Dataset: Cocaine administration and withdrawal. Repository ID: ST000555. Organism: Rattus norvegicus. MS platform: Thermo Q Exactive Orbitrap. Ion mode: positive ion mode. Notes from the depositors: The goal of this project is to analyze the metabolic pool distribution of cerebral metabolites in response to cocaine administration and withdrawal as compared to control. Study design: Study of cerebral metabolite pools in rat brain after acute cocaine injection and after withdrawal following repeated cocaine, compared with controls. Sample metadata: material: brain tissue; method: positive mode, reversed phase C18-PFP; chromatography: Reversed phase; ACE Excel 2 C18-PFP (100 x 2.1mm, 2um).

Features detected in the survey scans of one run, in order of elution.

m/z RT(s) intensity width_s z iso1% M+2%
472.4 233 6.6e4 3 - - -
629.2 233 5.9e4 3 - - -
482.4 233 5.7e4 2 1 42 -
403.2 233 5.6e4 2 - - -
924.4 233 4.9e4 3 1 61 -
630.6 233 4.9e4 3 - - -
624.0 233 4.8e4 2 - - -
926.7 233 4.7e4 3 1 50 -
635.7 233 4.2e4 2 - - -
413.2 233 4.0e4 3 - - -
960.4 233 3.8e4 3 - - -
134.3 233 3.5e4 3 - - -
967.0 233 3.2e4 3 - - -
931.8 233 2.9e4 2 - - -
965.7 233 2.6e4 2 - - -
334.2 233 1.0e5 2 - - -
627.0 233 9.7e4 2 - - -
619.7 233 9.6e4 2 - - -
635.2 233 8.4e4 2 - - -
401.1 233 7.0e4 3 - - -
402.2 233 6.5e4 3 - - -
929.0 233 6.2e4 2 - - -
650.5 233 6.1e4 4 - - -
921.3 233 5.7e4 1 - - -
657.2 233 5.3e4 2 - - -
410.2 233 5.3e4 3 - - -
979.1 233 5.0e4 2 - - -
412.2 233 4.9e4 3 - - -
850.3 233 4.3e4 3 - - -
622.9 233 4.2e4 2 - - -
411.2 233 3.6e4 2 - - -
652.7 233 3.4e4 3 1 68 -
387.2 233 3.1e4 3 - - -
405.1 233 3.0e4 3 - - -
498.4 233 2.9e4 2 - - -
400.3 233 2.8e4 4 - - -
406.2 233 2.7e4 3 - - -
655.0 233 2.6e4 3 - - -
711.8 233 2.5e4 2 - - -
787.3 233 2.5e4 3 - - -
197.1 234 8.5e4 4 - - -
655.9 234 5.3e4 3 - - -
601.1 234 5.1e4 2 - - -
497.1 234 4.9e4 2 - - -
404.1 234 4.1e4 3 - - -
414.2 234 3.6e4 2 - - -
405.2 234 3.4e4 3 - - -
633.9 234 3.1e4 3 - - -
642.1 234 2.8e4 4 - - -
651.1 234 2.6e4 4 - - -
479.6 234 2.5e4 5 - - -
485.0 234 2.4e4 4 - - -
496.6 234 4.4e4 3 - - -
570.4 234 3.8e4 3 - - -
918.0 234 3.4e4 3 - - -
754.1 234 3.2e4 3 - - -
330.0 234 2.7e4 6 - - -
976.0 234 2.5e4 5 - - -
495.6 234 2.5e4 2 - - -
455.4 235 5.5e4 2 - - -
454.9 235 3.0e4 4 - - -
335.2 235 4.4e4 6 - - -
222.1 235 3.4e4 3 - - -
336.2 235 2.6e4 3 - - -
503.5 235 4.3e4 3 - - -
504.2 235 3.8e4 2 - - -
672.5 235 3.1e4 6 - - -
236.2 235 3.0e4 14 - - -
437.0 235 2.7e4 2 1 44 -
502.8 236 1.0e5 2 - - -
164.1 236 6.9e4 8 - - -
513.8 236 6.2e4 2 1 36 -
146.3 236 4.9e4 9 - - -
494.2 236 4.1e4 3 1 43 -
953.2 236 3.0e4 9 - - -
923.9 236 2.8e4 3 - - -
219.1 236 2.7e4 9 - - -
972.8 236 2.5e4 4 - - -
224.1 236 5.4e4 3 - - -
211.2 236 4.2e4 4 - - -
751.2 236 2.8e4 3 - - -
284.0 237 6.0e4 3 - - -
904.6 237 5.0e4 4 - - -
970.3 237 4.5e4 4 - - -
694.5 237 2.9e4 5 1 36 -
901.4 237 2.7e4 3 - - -
292.9 237 1.0e5 2 - - -
159.2 237 6.4e4 3 - - -
129.2 237 6.3e4 6 - - -
103.2 237 5.1e4 81 - - -
177.0 237 4.8e4 32 - - -
191.2 237 3.9e4 4 - - -
160.3 237 3.5e4 23 - - -
329.3 237 3.2e4 5 - - -
216.3 237 3.2e4 7 - - -
274.2 237 2.9e4 2 - - -
996.6 237 2.9e4 4 1 92 -
469.1 237 2.6e4 5 - - -
875.8 237 2.6e4 3 - - -
912.8 238 9.2e4 2 1 37 24
524.9 238 7.2e4 4 - - -
526.2 238 5.3e4 2 - - -
904.2 238 5.0e4 3 1 56 -
969.8 238 3.2e4 4 - - -
526.9 238 2.8e4 3 - - -
516.4 238 7.2e4 2 - - -
535.9 238 6.9e4 2 - - -
294.1 238 5.9e4 3 - - -
317.1 238 5.8e4 2 - - -
318.2 238 5.0e4 2 - - -
295.2 238 2.4e4 6 - - -
481.3 239 3.0e4 3 - - -
334.1 239 2.4e4 3 - - -
203.1 239 7.6e4 2 - - -
831.2 239 5.9e4 2 1 32 -
830.4 239 4.7e4 3 - - -
305.1 239 4.6e4 2 - - -
225.1 239 3.6e4 3 - - -
101.2 239 3.1e4 41 - - -
716.5 239 2.6e4 3 - - -
279.1 239 2.6e4 22 - - -
288.2 239 2.4e4 21 - - -
263.1 239 2.4e4 5 - - -
483.9 240 3.1e4 3 - - -
258.1 240 2.5e4 3 - - -
241.9 240 7.9e4 2 1 22 -
538.3 240 5.6e4 2 - - -
548.4 240 4.4e4 3 - - -
820.3 240 3.4e4 3 - - -
926.5 241 7.1e4 3 - - -
925.3 241 5.6e4 3 - - -
933.7 241 5.1e4 3 - - -
861.0 241 4.8e4 4 1 84 -
820.8 241 3.4e4 3 - - -
557.0 241 2.5e4 4 - - -
298.2 242 1.1e5 2 - - -
299.2 242 8.2e4 2 - - -
869.4 242 6.5e4 3 - - -
315.1 242 3.9e4 3 - - -
952.1 242 3.0e4 5 1 85 -
428.4 242 2.6e4 3 - - -
636.8 242 2.4e4 5 - - -
934.0 242 1.0e5 3 1 64 -
804.0 242 9.8e4 3 - - -
813.2 242 9.6e4 4 - - -
812.2 242 8.3e4 3 - - -
926.0 242 8.1e4 4 - - -
340.3 242 5.9e4 4 1 38 -
816.1 242 3.7e4 2 - - -
815.2 242 2.8e4 3 - - -
392.2 242 2.5e4 5 - - -
570.2 243 6.0e4 2 1 41 -
391.0 243 5.0e4 2 - - -
813.6 243 4.8e4 2 - - -
970.4 243 4.4e4 3 - - -
783.9 243 4.1e4 3 - - -
873.7 243 2.8e4 3 1 44 -
961.5 243 2.7e4 4 - - -
973.9 243 2.6e4 4 - - -
635.2 243 2.5e4 4 - - -
969.6 243 2.5e4 4 - - -
561.0 243 2.4e4 3 - - -
119.1 243 5.6e4 23 - - -
580.0 243 4.4e4 3 - - -
560.2 243 3.9e4 3 - - -
936.3 243 3.3e4 6 - - -
906.7 243 2.4e4 3 1 67 -
334.2 243 2.9e4 2 - - -
268.3 244 2.7e4 6 - - -
939.9 244 5.7e4 2 - - -
592.4 244 5.4e4 2 1 35 -
591.3 244 4.6e4 2 - - -
928.6 244 3.4e4 4 1 50 -
405.8 245 8.7e4 2 1 15 -
407.3 245 3.9e4 2 - - -
582.4 245 3.9e4 4 - - -
363.1 246 4.3e4 3 - - -
241.1 246 3.0e4 2 - - -
983.2 246 8.4e4 3 1 44 -
362.1 246 3.3e4 3 - - -
995.0 246 3.2e4 3 - - -
994.1 246 3.0e4 5 - - -
389.2 246 2.4e4 3 - - -
420.4 247 1.1e5 2 - - -
129.2 247 9.2e4 3 - - -
161.1 247 8.4e4 4 - - -
422.1 247 5.7e4 3 1 31 -
300.2 247 5.6e4 3 - - -
421.0 247 4.8e4 3 - - -
994.6 247 4.1e4 4 - - -
604.3 247 3.9e4 3 - - -
403.3 247 3.9e4 2 - - -
613.5 247 3.7e4 2 - - -
301.3 247 3.3e4 3 - - -
130.2 247 2.7e4 8 - - -
869.9 247 7.5e4 3 - - -
612.9 247 5.7e4 2 - - -
302.1 247 4.3e4 3 - - -
329.8 247 3.5e4 10 - - -
156.2 247 2.4e4 4 - - -
